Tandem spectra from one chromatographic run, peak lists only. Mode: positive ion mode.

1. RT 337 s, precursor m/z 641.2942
strong (>30%): 300.1073 367.1457 369.1422 434.1814 434.6850
medium (5-30%): 151.0644 161.0926 264.2652 316.9753 367.4398 415.2084 435.1869 437.1898 639.4140

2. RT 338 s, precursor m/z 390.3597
strong (>30%): 328.3196 390.3575
medium (5-30%): 119.0745 132.0937 146.1098 201.9771 226.0826 240.2601 329.3221 329.8625 331.1827 341.7657 355.1124 386.8847

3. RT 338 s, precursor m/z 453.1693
strong (>30%): 134.9812 233.0822 241.1021 313.2730 366.6584 453.1664
medium (5-30%): 161.9625 173.0725 209.0963 240.0066 314.2996 341.1738 367.2072 372.1955

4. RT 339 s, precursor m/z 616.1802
strong (>30%): 616.1735
medium (5-30%): 65.0892 121.9884 133.0442 178.9958 187.1357 223.2762 266.1053 338.7636 342.9399 352.1753 388.9144 402.2650 568.8683

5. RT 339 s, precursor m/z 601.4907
strong (>30%): 127.0770 451.2988 601.4836
medium (5-30%): 155.0915 194.9912 197.0070 213.0098 214.9831 228.9995 230.0033 301.0979 342.8405 423.8677 476.2149

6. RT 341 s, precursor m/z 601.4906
strong (>30%): 212.9917 228.9945 348.1880 437.2032 601.4825
medium (5-30%): 194.9940 263.0895 267.0817 282.0955 309.1255 319.0828 339.2802 416.8640 514.2982

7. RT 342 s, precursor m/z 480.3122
strong (>30%): 339.2860 341.3062
medium (5-30%): 117.0791 136.9183 142.0240 154.0922 184.0756 208.1997 295.9179 325.2643 328.8804 340.2852 385.2195 454.3642

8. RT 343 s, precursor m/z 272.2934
strong (>30%): 102.9196 117.9958 122.0962 156.1291 159.0638 197.9653 224.9832 230.9186 256.1141
medium (5-30%): 154.9331

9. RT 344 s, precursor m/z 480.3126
strong (>30%): 286.9449 339.2875 340.2936 341.2990 420.3568
medium (5-30%): 104.1017 124.9980 135.1149 137.1303 173.0202 182.0728 184.0730 262.0771 265.2657

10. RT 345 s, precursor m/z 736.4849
strong (>30%): 437.1898 438.1902
medium (5-30%): 184.0675 186.0731 199.1090 268.1965 322.0895 361.1517 380.2803 440.0974 471.2181 490.2933 535.7964 645.8226

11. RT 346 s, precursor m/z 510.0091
strong (>30%): 104.1016 169.0960 171.0602 176.9864 181.0164 184.0673 368.2523 507.3228 508.2918
medium (5-30%): 313.2844 336.8620 369.1883 488.2377 495.1861

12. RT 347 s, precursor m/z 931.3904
strong (>30%): 358.1592 440.3683 517.1697 518.1769
medium (5-30%): 236.0835 244.9260 311.1224 359.1690 437.1818 439.2042 471.2652 521.3014 608.0859 838.9426

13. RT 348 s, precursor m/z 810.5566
strong (>30%): 396.3423 397.3443 437.1920
medium (5-30%): 216.0432 313.1118 370.0451 401.6984 440.4309 501.1987 574.0903 639.9048 662.2610 713.9711 763.3422

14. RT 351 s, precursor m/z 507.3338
strong (>30%): 101.0628 125.9871 160.1117 184.0709 276.8536 303.1169 304.0082 374.6597 386.1922 405.9844 415.7232 437.0721 437.1901 438.1825

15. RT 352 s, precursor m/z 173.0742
strong (>30%): 83.8863 120.9468 128.0455 138.9395 144.0799 149.9782 158.0941 159.0913 160.1017
medium (5-30%): 156.0643 156.9629

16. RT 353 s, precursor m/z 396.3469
strong (>30%): 193.1049 274.8941 291.2476 336.3256 396.3433
medium (5-30%): 122.0961 224.9322 232.0172 235.1369 295.8253 300.8907 305.9713 318.3084 379.3211

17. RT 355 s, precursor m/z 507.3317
strong (>30%): 136.9275 184.0787 220.9811 234.1007 296.2361 306.8210 322.2070 322.8573 338.3462 341.3170 349.1723 365.3033 379.9386 491.3419

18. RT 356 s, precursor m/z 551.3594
strong (>30%): 184.0719 193.0524 206.0664 236.9986 274.2974 275.8879 316.0938 350.8921 368.2678 383.2071 390.1709 530.3666 531.4255 535.2896

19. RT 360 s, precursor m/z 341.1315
strong (>30%): 136.9154 154.9249 172.9370
medium (5-30%): 131.0028 137.9193 138.9084 190.9472 199.0416 225.0457 228.8853 243.1556 253.1552 297.2987 341.1313

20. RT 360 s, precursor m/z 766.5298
strong (>30%): 437.1913
medium (5-30%): 184.0681 302.2556 352.3134 354.3331 437.2644 438.1932 439.1915 459.2519 497.1807 498.2460 499.2234 500.2763 599.2486

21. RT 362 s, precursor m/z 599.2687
strong (>30%): 311.1233
medium (5-30%): 142.9295 144.9434 164.9156 178.9958 283.0789 311.1742 312.1266 313.1200 322.0537 329.1398 341.3075 379.4427 599.2598

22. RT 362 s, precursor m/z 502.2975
strong (>30%): 104.0976 131.0757 133.0993 172.9390 187.1466 216.0649 217.1414 295.8460 341.3540 362.2732 387.2214 443.2496 459.2462 461.2544

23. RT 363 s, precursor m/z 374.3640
strong (>30%): 312.3223 374.3594
medium (5-30%): 88.0703 132.0927 282.1123 313.3266 341.1238 356.3454 357.3567
weak (<5%): 102.0840 211.0197 221.2505 286.3194 331.3348

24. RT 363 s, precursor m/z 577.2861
strong (>30%): 311.1223
medium (5-30%): 129.0517 142.9337 247.0888 249.7699 263.1635 312.1272 313.1218 328.2313 331.1176 357.8245 416.6976 458.3849 459.1050

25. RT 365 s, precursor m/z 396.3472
strong (>30%): 396.3438
medium (5-30%): 113.9557 142.9311 145.0967 158.9483 167.0606 169.0909 228.1303 261.1725 285.1004 310.0181 332.1645 338.1853 372.9981

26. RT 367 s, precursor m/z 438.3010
strong (>30%): 266.2796 267.2813
medium (5-30%): 142.0263 184.0647 217.9160 261.1404 264.2662 266.3178 284.2963 300.0838 348.2289 351.0599 361.2044 374.7022

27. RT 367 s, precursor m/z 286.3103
strong (>30%): 90.0380 98.9775 112.9896 113.0535 125.0865 131.0939 190.0894 195.9380 268.2948
medium (5-30%): 136.9229 170.9094 198.9630 210.9618 284.2952

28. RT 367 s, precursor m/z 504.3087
strong (>30%): 104.0996 164.0097 306.8665 332.1682 341.0599 363.2858 381.2909 443.2511 459.2402 460.2557 461.2624 462.2753
medium (5-30%): 200.1986 444.2621

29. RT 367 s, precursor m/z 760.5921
strong (>30%): 184.0705
medium (5-30%): 145.0655 159.0938 228.1153 296.1848 353.1767 384.1931 396.2662 449.7238 452.8344 467.2229 475.1302 576.6581 659.4024

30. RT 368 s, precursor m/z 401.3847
strong (>30%): 283.2577 338.3365 339.3471 401.3790
medium (5-30%): 102.0843 144.0823 170.0833 178.9612 195.1090 284.2616 340.3434 341.1260 341.3636 382.3652

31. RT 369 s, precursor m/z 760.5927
strong (>30%): 184.0698
medium (5-30%): 75.0909 176.9097 185.0851 186.0730 233.1034 311.1213 370.6541 371.0947 430.3147 476.2758 504.1519 510.3399 522.3497

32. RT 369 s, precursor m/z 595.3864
strong (>30%): 110.0678 124.0406 229.0840 276.0565 316.9611 377.3179 396.8090 401.8462 417.0306 437.0099 438.1960 445.5272 576.2043 593.2828

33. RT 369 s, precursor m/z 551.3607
strong (>30%): 551.3539
medium (5-30%): 98.9755 184.0694 185.0784 263.8966 283.9565 294.1511 339.2729 397.2491 426.0538 429.7784 462.2692 510.1197 549.3464

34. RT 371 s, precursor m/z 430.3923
strong (>30%): 311.2888
medium (5-30%): 91.0490 121.0917 129.0991 132.1050 182.0271 184.0755 194.9948 195.0840 227.1908 267.2686 285.2353 312.2954 328.3393

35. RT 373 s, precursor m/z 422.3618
strong (>30%): 422.3589
medium (5-30%): 97.0903 149.0368 169.0160 193.0995 260.9799 263.9581 271.2811 290.1589 326.9171 349.1801 405.1458 406.8592 419.2767

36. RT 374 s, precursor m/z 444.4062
strong (>30%): 382.3657 444.4045
medium (5-30%): 121.0573 132.0981 167.0430 190.1416 252.1685 258.2805 277.9639 325.3127 339.3468 369.1963 383.3747 391.1463

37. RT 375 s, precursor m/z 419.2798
strong (>30%): 419.2756
medium (5-30%): 112.0387 146.1098 155.0148 199.0865 227.0469 236.0379 266.9955 286.1534 297.0621 297.2651 339.2986 382.1564 384.3024

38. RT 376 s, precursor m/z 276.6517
strong (>30%): 112.9865 130.0207 131.0140 136.9228 137.0369 184.0689 187.8520 210.9632 211.9706
medium (5-30%): 113.9824 149.0220 162.9361 236.1613 241.9676

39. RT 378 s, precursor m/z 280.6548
strong (>30%): 107.0844 110.1011 124.9952 136.9246 154.9328 172.8394 228.9706 238.0869
medium (5-30%): 112.9881 117.0466 118.9160 158.0389 167.0402 226.0063

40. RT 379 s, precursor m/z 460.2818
strong (>30%): 199.1873 228.0009 228.9301 230.0061 239.0303 240.1081 248.2093 286.8871 287.0118 292.2931 299.3499 305.1851 417.2401 419.2737

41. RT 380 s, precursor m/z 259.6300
strong (>30%): 136.9241 154.9350 172.9440
medium (5-30%): 75.9068 119.0223 121.0977 136.0744 143.9914 174.9451 181.0083 187.0974 210.9647 230.2415 240.2314

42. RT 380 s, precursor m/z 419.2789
strong (>30%): 121.0846 190.9542 192.9444 210.8691 232.8420 263.0018 263.1599 280.8502 293.1280 294.3248 331.2149 343.1865 355.1880 379.1554

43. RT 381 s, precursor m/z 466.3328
strong (>30%): 292.2997 294.3120 295.3159 463.3018 464.3020
medium (5-30%): 98.9755 240.8517 281.1538 293.3005 310.3073 312.3232 313.3296 390.2727 392.2918

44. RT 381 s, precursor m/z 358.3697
strong (>30%): 106.0811 166.9966 192.9555 215.9935 242.9094 245.2499 262.1379 264.0677 279.9142 337.8742 338.3352 340.3557 353.7712 356.3524

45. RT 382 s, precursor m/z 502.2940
strong (>30%): 121.0999 145.9943 149.0974 192.9528 240.0897 258.0885 267.0992 339.2104 341.3021 443.2369 457.1415 459.2475 461.2664 499.3430

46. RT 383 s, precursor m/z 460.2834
strong (>30%): 107.0433 176.9864 310.3073 337.2675 417.2377
medium (5-30%): 165.0841 203.1777 209.0790 286.1970 293.0260 339.3424 391.1491 413.7096 416.4050

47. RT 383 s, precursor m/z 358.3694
strong (>30%): 356.3514 358.3641
medium (5-30%): 106.0793 111.1077 113.9867 153.0516 203.9271 240.1083 268.8189 321.1223 325.0525 338.3353 340.3515 348.0840

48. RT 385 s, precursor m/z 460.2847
strong (>30%): 104.1037 108.9331 150.9031 186.0811 202.1072 266.9239 292.2906 310.3035 312.1868 342.2661 354.9286 369.9113 399.1308 410.1966

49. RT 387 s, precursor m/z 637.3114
strong (>30%): 167.1021 255.0960 325.0919 337.0192 369.2917 385.0436 457.1842 581.2397 582.2449 590.2529
medium (5-30%): 296.0512 460.2778 526.1801 635.7046

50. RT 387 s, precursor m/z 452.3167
strong (>30%): 97.0922 109.0972 133.0763 173.0724 182.9731 213.8789 257.0700 270.1286 280.2944 298.3062 299.3122 322.1321 324.9197 392.2959

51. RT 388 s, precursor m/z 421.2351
strong (>30%): 141.0842 146.9770 203.0385 221.0490 321.1371 322.1559 374.3134 403.1834 405.1553 419.2782
medium (5-30%): 180.1048 207.1074 365.2008 366.1443

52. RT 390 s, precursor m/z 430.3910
strong (>30%): 311.2896 312.2945
medium (5-30%): 59.0234 95.0776 100.9628 102.0835 111.1119 174.1367 289.8741 291.0540 297.2726 314.7582 343.1921 413.2768

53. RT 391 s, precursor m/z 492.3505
strong (>30%): 124.9975 184.0673 220.9278 271.1890 287.0154 290.9284 318.3137 320.3289 321.3326 338.3358 343.7435 352.3283 435.2812 474.3410

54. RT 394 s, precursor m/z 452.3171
strong (>30%): 280.2981
medium (5-30%): 113.0921 136.0118 155.0037 173.0672 173.9347 184.0674 267.1255 281.3017 298.3087 313.1942 378.2614 434.2941 450.2809

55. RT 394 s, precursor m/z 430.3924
strong (>30%): 311.2921
medium (5-30%): 109.0848 119.0810 156.9305 196.9754 240.2563 277.9572 296.2054 297.2756 298.2772 299.1815 312.2934 313.2106 407.1118

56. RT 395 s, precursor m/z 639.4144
strong (>30%): 337.0204 520.9927 525.1750 569.8415 581.2404 582.2407 637.3014
medium (5-30%): 136.0002 247.1981 296.7088 343.2015 382.2573 499.1787 580.6157

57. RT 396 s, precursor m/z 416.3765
strong (>30%): 117.8639 135.0783 171.1362 173.1012 197.0536 198.9938 292.1208 295.1848 297.2741 298.2792 313.2035 331.2079 401.1763 404.3466

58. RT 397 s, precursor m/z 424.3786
strong (>30%): 424.3734
medium (5-30%): 86.0301 110.0657 133.0419 136.9299 247.2419 304.2928 311.1857 311.2769 367.1309 379.1945 387.1639 398.9280 421.4708

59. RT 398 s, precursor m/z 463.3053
strong (>30%): 294.3100 463.3007
medium (5-30%): 142.0547 266.0502 292.2954 292.9273 295.3130 301.1670 310.3055 312.2255 312.3251 377.2252 392.2893 408.8921

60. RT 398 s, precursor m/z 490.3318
strong (>30%): 145.9944 151.9779 190.1662 240.0929 254.1881 304.8414 318.3123 320.3254 321.3293 338.6941 416.2859 418.3032 445.2672 447.2803

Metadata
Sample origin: Homo sapiens
Acquired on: maXis
Run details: clinical group: cystic fibrosis; material: sputum; extract: ethyl acetate then methanol
Project: Old Sputum Longitudinal
Accession: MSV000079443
